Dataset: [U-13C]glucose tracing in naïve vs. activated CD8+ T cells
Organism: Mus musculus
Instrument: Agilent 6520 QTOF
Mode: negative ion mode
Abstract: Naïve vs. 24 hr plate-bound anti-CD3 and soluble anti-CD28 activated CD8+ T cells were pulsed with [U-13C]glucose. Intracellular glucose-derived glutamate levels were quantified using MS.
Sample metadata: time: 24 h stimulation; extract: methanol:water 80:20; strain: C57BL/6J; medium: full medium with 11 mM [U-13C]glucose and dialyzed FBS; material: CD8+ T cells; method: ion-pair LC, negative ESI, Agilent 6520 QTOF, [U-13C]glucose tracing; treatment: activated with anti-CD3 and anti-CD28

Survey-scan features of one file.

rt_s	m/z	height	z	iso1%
394	903.731	9.6e3	1	17
394	296.898	8.0e3	-	-
394	987.368	5.1e3	-	-
394	947.382	5.0e3	-	-
394	194.948	4.7e5	1	0
394	96.970	4.2e5	1	0
394	314.909	1.2e5	-	-
394	434.872	6.9e4	-	-
394	554.834	6.8e4	1	2
394	78.959	6.2e4	-	-
394	674.797	5.3e4	1	5
394	663.805	1.4e4	1	12
394	783.768	1.3e4	1	13
394	723.788	1.2e4	1	11
394	843.750	1.2e4	-	-
394	603.826	1.2e4	1	10
394	412.888	1.1e4	-	-
394	892.740	8.6e3	-	-
394	963.713	8.3e3	1	14
394	1012.700	7.2e3	-	-
394	1023.695	7.1e3	1	17
394	532.851	5.1e3	-	-
395	176.937	2.6e5	-	-
395	1017.999	5.8e3	1	24
395	283.056	3.4e5	1	1
395	282.051	1.9e4	-	-
395	111.020	1.5e4	-	-
395	292.071	9.5e4	1	19
395	294.075	4.2e4	-	-
395	295.081	2.2e4	-	-
395	816.724	1.2e4	-	-
395	112.023	5.6e3	-	-
395	291.065	5.3e3	-	-
396	193.026	2.8e4	1	23
396	191.019	9.6e3	-	-
396	196.036	8.8e3	-	-
396	478.828	7.6e3	-	-
396	598.786	7.2e3	-	-
396	718.745	5.9e3	-	-
396	221.053	7.0e4	-	-
396	223.050	2.4e4	-	-
397	284.916	8.8e3	-	-
397	68.996	4.0e4	-	-
398	299.068	6.4e3	-	-
398	232.944	5.5e3	-	-
398	254.926	5.0e3	-	-
398	955.972	6.0e3	1	23
399	112.986	1.8e5	-	-
399	248.961	9.4e3	-	-
400	361.096	5.3e3	-	-
400	295.078	8.3e3	-	-
400	385.964	6.7e3	-	-
400	214.033	5.1e3	-	-
400	266.005	2.0e4	1	14
400	287.986	5.5e3	1	16
401	268.011	9.4e3	-	-
401	191.020	8.4e3	-	-
401	193.026	2.5e4	1	24
401	195.033	1.3e4	-	-
401	196.036	8.3e3	-	-
401	248.036	5.0e3	-	-
401	315.081	1.9e4	1	21
401	317.088	1.6e4	-	-
401	319.094	1.2e4	-	-
401	318.091	8.0e3	-	-
401	320.097	7.4e3	-	-
402	149.056	8.8e4	-	-
402	151.062	4.5e4	1	3
402	103.059	5.4e3	-	-
402	146.046	4.7e5	1	12
402	148.053	2.3e5	-	-
402	150.059	9.6e4	-	-
402	130.048	1.5e4	-	-
402	102.056	1.1e4	-	-
402	330.065	8.9e3	1	35
402	128.035	1.5e4	1	14
402	328.059	1.3e4	-	-
402	657.125	6.6e3	1	44
403	659.130	8.9e3	1	52
403	637.149	2.8e4	1	50
403	641.161	1.1e4	1	56
403	635.143	2.1e4	1	37
403	306.077	9.2e5	1	20
403	308.084	5.9e5	1	34
403	310.090	2.5e5	-	-
403	311.093	1.0e5	-	-
403	312.095	4.0e4	-	-
403	313.098	1.5e4	-	-
405	244.023	2.4e4	1	10
405	246.029	1.1e4	-	-
405	248.036	5.3e3	-	-
405	426.035	1.9e4	1	18
405	428.041	1.2e4	1	33
405	430.047	5.5e3	-	-
405	176.935	9.0e3	-	-
405	266.005	8.2e3	1	19
406	193.026	2.6e4	-	-
406	194.946	1.5e4	-	-
406	195.033	1.4e4	-	-
406	191.019	9.3e3	-	-
